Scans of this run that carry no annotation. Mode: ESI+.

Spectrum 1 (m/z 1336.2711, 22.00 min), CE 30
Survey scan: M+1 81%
strong (>30%): 701.4778 491.3903 397.3822 383.3683 374.1807 371.3670 370.3544 369.3511 362.9338 302.7971 302.7800 189.1641 175.1474 161.1327 149.1323 125.8282 109.1014 105.0698 93.0936
medium (5-30%): 245.2261 151.0550

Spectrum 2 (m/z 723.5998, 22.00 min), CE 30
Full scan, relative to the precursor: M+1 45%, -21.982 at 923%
strong (>30%): 723.5996
medium (5-30%): 551.3273 495.2646 439.2024 302.7881
weak (<5%): 540.7070 395.3964 265.7981 174.8229 159.9286 117.8627 117.1315 92.9846

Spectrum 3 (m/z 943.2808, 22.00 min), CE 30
strong (>30%): 907.2216 703.7947 484.0991 302.8048 302.7827 185.8953 135.1161 121.1014 111.1169 109.1012 97.1014 95.0859 85.1016 83.0859 81.0703 73.9132 71.0861 69.0704
medium (5-30%): 133.1454

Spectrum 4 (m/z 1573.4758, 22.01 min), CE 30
strong (>30%): 1281.3004 1187.5297 1113.3042 905.9922 754.3645 662.6161 618.5184 551.5027 496.7869 462.9025 248.2808 214.9325 133.7958 120.6283
medium (5-30%): 200.9968 155.6400 139.2486 116.1708

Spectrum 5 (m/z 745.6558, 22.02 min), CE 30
strong (>30%): 384.3250
medium (5-30%): 736.5875 665.5952 659.4593 638.9839 440.9089 434.4506 401.3520 367.2977 355.2985 302.7933 205.7720 139.9858 105.0704 71.9268
weak (<5%): 121.0918 115.9419 94.1119

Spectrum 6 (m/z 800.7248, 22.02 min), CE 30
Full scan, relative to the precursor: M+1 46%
strong (>30%): 705.9780 302.7982
medium (5-30%): 672.4219 561.5897 551.1776 283.2331 219.9546 207.8541 184.0728 117.0448

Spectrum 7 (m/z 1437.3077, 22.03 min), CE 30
strong (>30%): 714.8196 369.3511 302.8017 302.7778 135.1167
medium (5-30%): 1309.5654 1124.8406 934.1763 833.0781 714.7518 474.2904 287.3071 247.3034 241.0938 192.0808 183.9535 137.1322

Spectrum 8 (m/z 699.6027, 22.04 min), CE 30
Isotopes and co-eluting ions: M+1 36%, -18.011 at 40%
strong (>30%): 400.3205 384.3248 358.3088 211.7920 211.7793 105.0699
medium (5-30%): 435.9513 417.3464 370.1494 355.2975 302.7831 207.0761 183.9927 178.1330 173.1320 161.0376 157.9631 154.9069 144.9391 138.9694 110.1124 78.1132 69.0388 62.0443 57.0685

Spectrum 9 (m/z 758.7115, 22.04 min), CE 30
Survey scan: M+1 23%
strong (>30%): 74.0969
medium (5-30%): 702.1064 503.2937 463.8369 386.3414 384.3252 334.0917 302.7964 302.7788 299.0607 216.8720 203.0804 184.0729 103.0559

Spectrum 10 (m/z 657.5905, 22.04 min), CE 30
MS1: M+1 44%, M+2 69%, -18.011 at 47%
strong (>30%): 384.3248 358.3092
medium (5-30%): 647.8419 581.2477 369.3483 347.3174 328.6779 302.7992 302.7786 301.9297 293.2927 292.6884 291.0928 265.2065 239.8984 159.8597 159.0089 136.8964 131.1004 68.9429

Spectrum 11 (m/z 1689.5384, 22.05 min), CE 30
strong (>30%): 302.7974
medium (5-30%): 1392.0563 1278.8456 721.2560 721.1746 662.6166 661.6152 577.5176 553.5143 535.2736 527.9250 366.5703 302.7750 222.3499 190.1785 159.8491 142.3560 133.8430 123.6444

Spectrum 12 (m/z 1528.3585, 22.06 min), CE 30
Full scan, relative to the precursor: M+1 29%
strong (>30%): 701.5989 484.3437 370.3556 369.3509 302.7897
medium (5-30%): 1474.5461 1147.5934 1018.1431 707.8940 623.2548 500.4667 479.2754 461.2878 457.6517 412.9990 265.9851 186.5453 135.8036 127.3646 117.4598 105.0785

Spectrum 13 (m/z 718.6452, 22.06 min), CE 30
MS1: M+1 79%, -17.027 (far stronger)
strong (>30%): 384.3252
medium (5-30%): 433.7218 426.3030 401.3501 302.8052 302.7845 84.0008

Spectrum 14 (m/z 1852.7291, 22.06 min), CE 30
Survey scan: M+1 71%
strong (>30%): 705.7369 661.6122 635.5954 577.5185 302.7924
medium (5-30%): 681.3151 662.6163 636.6003 605.5490 578.5200 347.2115 240.5316 239.2361 157.0041 137.2381 133.3308

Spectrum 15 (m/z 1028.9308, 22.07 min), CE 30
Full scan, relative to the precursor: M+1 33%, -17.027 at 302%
strong (>30%): 401.3513 384.3248
medium (5-30%): 701.9099 628.9971 503.1868 355.2985 302.7994 290.9971 211.9335 159.8904 137.8496 94.8609

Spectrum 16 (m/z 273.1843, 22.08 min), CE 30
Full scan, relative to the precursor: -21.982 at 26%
strong (>30%): 273.1843 255.1735
medium (5-30%): 159.8822

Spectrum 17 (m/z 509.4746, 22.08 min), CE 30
strong (>30%): 509.4742 387.7905 302.7833 93.0369
medium (5-30%): 491.7478 443.3148 318.1194 305.3747 256.1815 87.0382 56.9460

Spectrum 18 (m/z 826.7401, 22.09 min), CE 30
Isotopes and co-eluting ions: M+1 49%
strong (>30%): 505.8712 452.6987 430.9637 398.3836 302.7926 214.9022
medium (5-30%): 652.1988 214.9128 159.9064 136.8362 117.9591

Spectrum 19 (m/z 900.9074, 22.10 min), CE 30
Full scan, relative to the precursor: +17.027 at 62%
strong (>30%): 302.7950
medium (5-30%): 703.2639 268.0319 182.2291 114.8967 94.0760

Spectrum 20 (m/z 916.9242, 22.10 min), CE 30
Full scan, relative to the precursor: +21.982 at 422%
strong (>30%): 910.6246 711.8622 704.9637 648.5153 493.4786 446.6505 322.7380 302.8011 302.7802 183.9683 159.8741 144.8152
medium (5-30%): 65.9533

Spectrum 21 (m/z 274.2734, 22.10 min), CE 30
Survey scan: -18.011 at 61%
strong (>30%): 274.2734
medium (5-30%): 214.2661
weak (<5%): 256.1763 194.9575 109.0140 74.0969

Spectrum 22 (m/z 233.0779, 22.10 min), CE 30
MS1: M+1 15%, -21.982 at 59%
strong (>30%): 233.0779 214.2641
medium (5-30%): 215.1431 173.0804 151.0753 74.8803

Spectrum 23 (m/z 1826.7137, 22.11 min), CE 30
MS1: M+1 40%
strong (>30%): 1596.9513 1535.5310 1470.9891 1314.1782 711.5882 661.6124 635.5947 579.5308 560.7431 549.4854 499.3171 359.7858 302.7982 213.3931
medium (5-30%): 487.4102 302.7813 205.2456 157.5891 153.9121 141.1366

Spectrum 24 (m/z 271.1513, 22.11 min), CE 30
strong (>30%): 271.1506
medium (5-30%): 243.2171 229.1041 226.8747 199.9704 184.7961 110.9289 109.1010 88.9602 88.8904 63.0210

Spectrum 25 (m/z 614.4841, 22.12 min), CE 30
strong (>30%): 302.8048 302.7842 133.0856 89.0599
medium (5-30%): 448.5255 367.0324 240.8417 161.9433 146.1207 93.0144

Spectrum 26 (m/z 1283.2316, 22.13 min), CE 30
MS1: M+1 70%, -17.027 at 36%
strong (>30%): 369.3508 302.7871
medium (5-30%): 1142.3549 711.0267 558.3481 475.4735 423.6676 384.3262 322.8508 271.7312 229.0900 229.0757 161.1327 140.1390

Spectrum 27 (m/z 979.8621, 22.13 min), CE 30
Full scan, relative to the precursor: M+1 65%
strong (>30%): 979.8620 302.7897
medium (5-30%): 704.5823 698.5406 634.1361 302.8093 292.2087 291.3575 176.1323 95.0860

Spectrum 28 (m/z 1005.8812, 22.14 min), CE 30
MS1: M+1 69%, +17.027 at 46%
strong (>30%): 723.6250 705.5889 701.6410 677.6727 606.6458 432.1228 302.7939 97.1013
medium (5-30%): 619.3118 307.1593 300.1401 193.9509 174.8544 94.9010

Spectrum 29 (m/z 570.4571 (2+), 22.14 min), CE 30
strong (>30%): 597.7060 214.4077 177.1115 133.0857 89.0600
medium (5-30%): 1050.0728 783.2601 732.9365 620.4725 108.0260 88.0651 82.6431

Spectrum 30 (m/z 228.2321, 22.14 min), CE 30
strong (>30%): 228.2318 149.0595
medium (5-30%): 105.0337
weak (<5%): 208.2183 168.1008 146.8356 52.9456

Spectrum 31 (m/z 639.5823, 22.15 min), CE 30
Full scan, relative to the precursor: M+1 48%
strong (>30%): 499.7852 417.2478 358.3083 302.7985 302.7774 58.0485

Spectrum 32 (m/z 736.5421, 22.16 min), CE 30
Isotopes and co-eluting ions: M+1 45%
strong (>30%): 302.7891 74.0969
medium (5-30%): 701.6852 562.7763 434.6642 243.2199 241.2004 212.0674 136.9846 126.1396 82.0626 70.0346

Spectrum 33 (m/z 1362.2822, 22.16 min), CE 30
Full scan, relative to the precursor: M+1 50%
strong (>30%): 706.1497 370.3550 369.3512 302.7999 302.7789
medium (5-30%): 1311.1334 1120.0869 899.2729 563.7535 560.0238 505.7924 496.2626 480.4785 444.9124 296.6835 260.9351 147.1166

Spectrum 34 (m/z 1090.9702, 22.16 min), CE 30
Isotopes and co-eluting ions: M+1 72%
strong (>30%): 875.0015 804.8762 721.7358 692.8989 597.0956 584.5342 441.6864 347.2505 302.7872 246.9334 221.2754 191.2111 135.1163 97.1014 95.0857 93.0701 83.0858 81.0702

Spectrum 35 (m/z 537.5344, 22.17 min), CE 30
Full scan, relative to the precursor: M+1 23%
strong (>30%): 282.2784
medium (5-30%): 359.7930 302.8001 302.7808 299.3052 281.2939 254.9353 161.1254 95.0858 93.0367 92.0155 82.9838 74.0363

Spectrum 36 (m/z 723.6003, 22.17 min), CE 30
strong (>30%): 723.5996
medium (5-30%): 703.6790 551.3272 495.2641 370.3542 369.3508 302.8010 302.7806
weak (<5%): 697.0978 689.0266 586.7858 439.2016 347.9021 201.9590 175.1475 171.1471 158.1030 71.0960 56.9243 55.0624

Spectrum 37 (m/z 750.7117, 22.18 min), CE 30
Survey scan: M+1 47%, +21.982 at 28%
strong (>30%): 739.2615 383.4107 302.7997 302.7800 167.7924 149.9922

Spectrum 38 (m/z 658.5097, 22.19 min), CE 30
strong (>30%): 419.0297 385.3281 359.3126 358.3102 315.9028 302.7831 133.0858 89.0601
medium (5-30%): 151.1396

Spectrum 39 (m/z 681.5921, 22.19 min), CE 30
strong (>30%): 381.3831 100.1123
medium (5-30%): 645.6280 364.3568
weak (<5%): 213.2496 105.0700

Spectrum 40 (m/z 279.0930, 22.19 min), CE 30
strong (>30%): 279.0926 149.0231
medium (5-30%): 219.0571 211.1193 211.1066
weak (<5%): 259.9243 176.0381 121.1012

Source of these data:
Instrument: Thermo Q Exactive HF-X Orbitrap
Study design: Hep3B liver cells expressing wild type or I148M mutant PNPLA3 were grown with or without oleic acid to study effects on the cellular lipidome. The design crosses genotype with oleic acid supplementation, with three biological replicates and technical injections each.
Run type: pooled QC
Method: data-dependent MS2, positive mode
Sample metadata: material: Hep3B Cells; chromatography: Reversed phase; Thermo Accucore C30 (150 x 2.1mm,2.6um)
Project: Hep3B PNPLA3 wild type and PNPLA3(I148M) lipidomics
